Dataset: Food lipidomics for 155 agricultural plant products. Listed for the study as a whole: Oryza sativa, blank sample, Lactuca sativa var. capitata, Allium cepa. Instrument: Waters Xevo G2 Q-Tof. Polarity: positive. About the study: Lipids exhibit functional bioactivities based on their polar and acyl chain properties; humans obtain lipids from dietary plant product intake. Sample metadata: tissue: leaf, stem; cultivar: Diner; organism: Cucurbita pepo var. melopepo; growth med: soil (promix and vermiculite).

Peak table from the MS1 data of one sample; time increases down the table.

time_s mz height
741 894.554 3.1e2
741 960.935 6.0e2
742 241.205 6.0e2
742 149.936 7.9e2
742 690.511 4.6e2
742 535.427 3.8e2
742 169.135 3.2e2
743 758.554 4.3e2
744 691.502 5.5e2
744 167.035 5.2e2
744 207.162 4.9e2
744 894.544 4.2e2
744 712.477 4.1e2
744 689.500 3.8e2
744 714.495 3.4e2
744 158.152 3.1e2
744 690.500 5.4e2
744 695.455 8.7e2
744 413.274 3.8e2
744 139.122 3.6e2
745 710.492 3.8e2
745 147.932 1.4e3
745 688.503 9.5e2
746 778.543 4.0e2
746 1051.979 5.2e2
746 167.036 4.3e2
746 671.468 4.2e2
747 693.440 4.8e2
747 392.283 4.4e2
747 536.459 3.4e2
747 207.161 3.3e2
747 141.096 3.0e2
747 688.491 1.2e3
747 1050.997 9.7e2
747 338.329 3.3e2
747 894.544 9.2e2
747 118.084 4.1e2
748 690.510 6.3e2
748 712.501 5.4e2
748 1052.002 7.2e2
748 872.585 4.1e2
748 279.159 4.1e2
748 893.542 3.7e2
749 756.550 7.8e2
749 1053.001 4.5e2
749 190.958 9.4e2
749 169.133 3.8e2
749 111.091 3.3e2
749 147.933 9.3e2
749 167.033 5.5e2
750 1000.981 3.2e2
750 871.570 7.3e2
750 711.480 3.9e2
750 691.512 3.9e2
750 892.530 3.5e2
750 149.932 1.1e3
750 717.453 4.7e2
750 392.285 4.3e2
751 171.148 5.3e2
751 279.157 6.9e2
751 873.583 3.1e2
752 139.118 5.5e2
752 156.113 5.4e2
752 129.103 5.1e2
752 690.513 4.1e2
752 756.565 3.7e2
752 892.542 3.2e2
752 693.435 3.1e2
752 392.289 5.4e2
752 693.470 4.3e2
753 147.930 9.9e2
753 712.475 6.4e2
753 689.501 5.3e2
753 149.024 1.1e3
753 190.961 8.9e2
753 871.597 4.1e2
753 170.130 1.2e3
753 893.560 5.9e2
754 694.439 3.9e2
754 207.162 3.1e2
755 710.473 5.9e2
755 691.504 3.0e2
755 690.510 7.3e2
755 872.584 3.8e2
756 241.202 3.8e2
756 427.366 3.8e2
756 695.472 3.1e2
756 693.450 8.1e2
757 690.474 5.6e2
757 893.551 3.6e2
757 170.129 1.3e3
757 712.484 6.1e2
757 241.207 4.3e2
757 671.468 5.4e2
758 714.506 5.5e2
758 710.472 5.4e2
758 118.091 4.1e2
758 719.467 3.2e2
758 149.020 4.4e2
758 171.150 4.2e2
